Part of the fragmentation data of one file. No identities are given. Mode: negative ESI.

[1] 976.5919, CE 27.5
481.258|100.0 245.043|53.7 152.995|42.3 78.958|29.4 253.218|20.7 171.006|12.0 482.262|8.9 227.033|2.5 96.969|2.2

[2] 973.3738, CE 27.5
161.024|100.0 133.029|49.3 973.373|32.2 769.258|16.1 135.045|14.9 179.035|6.2 132.021|3.8 162.027|3.7 71.013|3.1 101.023|2.5 770.261|2.5 89.023|2.3

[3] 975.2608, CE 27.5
593.132|100.0 161.024|60.1 285.041|46.1 284.033|44.3 133.065|37.4 255.030|32.6 592.213|32.4 133.029|22.3 591.210|19.7 593.217|19.6 162.027|18.2 227.035|16.4 594.135|14.9 135.044|9.3 145.029|8.0 134.069|6.3 134.032|6.1 229.051|5.1

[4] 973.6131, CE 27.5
277.218|100.0 255.233|85.8 397.134|69.0 225.941|39.9 386.219|37.6 85.028|36.9 95.012|36.4 278.342|36.2 319.352|35.3 426.404|34.9 191.044|33.6

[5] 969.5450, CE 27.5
315.161|100.0 161.024|13.9 135.045|7.5 316.164|7.0 137.024|6.3 133.029|5.8 134.037|5.3 179.035|5.0 178.027|3.1 139.039|2.0

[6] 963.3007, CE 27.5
191.056|100.0 609.205|18.9 353.088|16.0 85.028|7.4 135.044|3.3 113.023|3.1 192.059|2.9 93.034|2.8 71.013|2.6 610.210|2.0

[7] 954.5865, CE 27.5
152.995|100.0 78.958|56.7 433.237|44.1 96.969|6.8 434.240|4.0 171.006|3.7 150.980|2.1

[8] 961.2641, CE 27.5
149.060|100.0 563.142|26.4 311.114|18.7 284.033|13.5 353.125|9.2 255.030|9.1 227.035|4.6 150.064|3.9 564.145|3.0 285.039|2.1

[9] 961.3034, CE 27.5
161.024|100.0 133.029|49.4 961.300|36.2 135.044|15.7 149.060|15.5 160.016|14.0 175.040|12.5 799.269|6.8 132.021|6.5 179.035|5.5 71.013|4.8 785.253|4.7 101.023|4.1 134.037|4.1 162.027|4.1 563.141|3.9 623.221|3.2 89.023|3.0

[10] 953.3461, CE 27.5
953.347|100.0 161.024|54.7 465.193|34.2 133.029|30.2 311.057|23.9 135.045|23.8 269.046|21.4 243.030|20.5 791.314|18.2 179.034|12.7 270.053|12.7 267.067|9.6 293.047|9.4 241.051|7.2 283.062|6.6 71.013|6.5 203.035|6.3 466.196|6.2

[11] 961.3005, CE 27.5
161.024|100.0 133.029|56.2 961.300|37.0 135.044|17.4 160.016|13.7 175.040|12.1 132.021|7.7 799.269|7.3 179.035|5.0 71.013|4.7 134.037|4.5 785.253|4.5 101.023|4.2 162.027|4.0 89.023|3.1 623.218|3.0 177.019|2.6 123.045|2.5

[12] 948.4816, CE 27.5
209.118|100.0 210.122|52.1 277.217|43.9 315.162|37.3 278.221|22.8 397.134|22.8 101.023|21.3 398.138|18.9 71.013|16.8 399.141|14.7 316.164|14.6 211.123|13.5 161.024|12.0 331.050|11.5 299.021|11.1 563.135|9.1 87.008|8.5 163.111|8.3

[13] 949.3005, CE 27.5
161.024|100.0 623.200|79.5 133.029|29.9 135.045|14.3 624.202|8.4 119.049|5.1 315.110|4.9 461.168|3.9 162.027|3.7 71.013|3.5 101.024|3.0 89.023|2.5 179.035|2.5

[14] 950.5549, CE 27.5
152.995|100.0 78.958|52.8 431.221|39.5 96.969|6.9 171.006|4.1 432.224|3.6 150.980|2.1

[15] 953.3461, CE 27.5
953.347|100.0 161.024|54.7 465.193|34.2 133.029|30.2 311.057|23.9 135.045|23.8 269.046|21.4 243.030|20.5 791.314|18.2 179.034|12.7 270.053|12.7 267.067|9.6 293.047|9.4 241.051|7.2 283.062|6.6 71.013|6.5 203.035|6.3 466.196|6.2

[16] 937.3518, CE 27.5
161.024|100.0 937.352|97.7 133.029|60.6 268.075|30.6 775.322|21.1 629.263|18.3 267.066|15.1 295.063|10.0 109.029|9.3 449.197|7.8 71.013|7.0 135.044|7.0 162.027|5.8 159.045|5.6 145.029|5.5 269.079|5.4 147.045|5.3 146.037|4.3

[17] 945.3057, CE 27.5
161.024|100.0 133.029|58.5 945.305|27.7 160.016|17.2 175.040|13.0 135.044|12.4 134.037|9.4 132.021|8.0 193.050|4.8 783.274|4.6 179.035|4.1 162.027|3.8 769.256|3.7 71.013|2.2 117.034|2.1

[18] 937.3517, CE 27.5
937.352|100.0 161.024|72.3 133.029|39.1 775.318|28.3 268.074|26.9 267.067|15.1 135.045|14.3 629.260|13.2 475.177|13.0 295.062|10.3 293.046|7.9 109.029|7.8 71.013|7.4 145.029|7.4 253.051|6.0 294.053|5.7 465.191|5.5 159.044|5.3

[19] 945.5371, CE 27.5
152.995|100.0 78.958|48.8 431.221|37.9 96.969|6.0 171.006|4.4 432.224|4.0 150.980|2.1

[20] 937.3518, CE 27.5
161.024|100.0 133.029|47.1 937.352|36.7 135.045|29.7 623.200|23.0 179.035|17.0 621.185|16.0 315.160|10.8 314.153|6.8 203.035|6.0 461.168|5.9 487.149|4.8 71.013|4.3 162.027|4.2 315.110|4.0 622.188|3.1 113.024|3.0 624.203|2.9

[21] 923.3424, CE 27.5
461.167|100.0 135.044|41.7 315.109|20.7 101.023|14.7 71.013|11.4 89.023|11.2 119.034|9.0 462.171|7.9 143.035|4.2 131.034|3.9 73.028|3.8 87.008|3.6 113.024|3.3 205.072|2.9 85.028|2.6 123.044|2.6 153.055|2.6 69.895|2.0

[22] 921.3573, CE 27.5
161.024|100.0 921.357|61.9 133.029|52.6 135.045|7.7 71.013|7.0 299.166|6.6 433.203|5.2 162.027|4.8 101.023|4.1 179.035|4.0 85.028|3.9 113.024|3.7 145.029|3.5 132.021|3.4 759.326|3.3 89.023|2.8 87.008|2.7 613.267|2.7

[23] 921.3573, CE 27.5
161.024|100.0 921.357|63.6 133.029|48.3 135.045|13.7 179.035|8.1 71.013|6.7 299.166|6.1 433.203|5.3 145.029|4.1 101.023|4.0 162.027|3.8 73.028|3.6 621.185|3.6 759.322|3.6 87.008|3.5 89.023|3.5 85.028|3.4 131.034|2.9

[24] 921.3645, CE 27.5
921.357|100.0 161.024|99.2 133.029|45.4 135.045|13.1 71.013|12.1 179.035|11.2 145.029|10.7 621.184|10.2 759.324|10.2 299.166|9.5 101.023|7.7 87.008|7.6 221.046|7.3 433.204|6.1 85.028|6.0 143.035|6.0 177.055|6.0 73.028|5.9

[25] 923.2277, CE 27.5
299.020|100.0 271.025|42.6 300.025|8.0 199.040|5.4 243.030|3.7 623.199|3.2 227.035|3.1 161.024|2.9 133.029|2.7 215.035|2.5 272.029|2.5 171.045|2.1

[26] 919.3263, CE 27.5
145.029|100.0 461.146|97.3 149.060|89.5 163.040|32.8 119.049|29.4 161.024|26.5 117.034|25.3 150.064|20.9 135.045|18.3 133.029|10.1 462.150|9.9 179.035|8.3 71.013|8.2 297.098|7.0 457.174|6.6 621.183|6.1 101.024|5.9 113.024|5.7

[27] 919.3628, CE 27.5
161.024|100.0 133.029|44.6 919.363|37.6 135.044|13.8 179.035|5.6 162.027|4.6 71.013|3.9 167.107|3.1 132.021|3.0 101.024|2.4 89.023|2.2

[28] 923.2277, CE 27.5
299.020|100.0 271.025|44.3 300.025|7.8 199.040|5.6 243.030|3.8 133.029|3.0 227.035|2.9 161.024|2.8 272.029|2.8 623.200|2.5 171.045|2.3 215.035|2.1

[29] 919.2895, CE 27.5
161.024|100.0 919.290|55.3 133.029|46.8 135.045|21.8 757.241|17.7 269.082|14.4 175.040|9.1 254.059|8.8 179.035|8.1 147.044|7.6 71.013|6.3 101.023|5.0 93.034|4.9 595.204|4.4 89.023|3.9 162.027|3.4 73.028|3.2 87.008|3.2

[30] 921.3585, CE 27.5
161.024|100.0 921.357|87.6 133.029|42.8 135.044|13.8 71.013|11.2 179.034|11.2 299.166|10.7 759.326|10.1 145.029|9.2 621.184|9.2 221.045|7.3 87.008|7.0 433.203|6.8 101.023|6.5 73.028|5.6 143.034|5.2 131.035|5.1 85.028|5.0

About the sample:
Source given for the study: Michelia maudiae
MS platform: Q Exactive
Dataset: Reference metabolome of Michelia maudiae, several tissues, redundant spectra removed
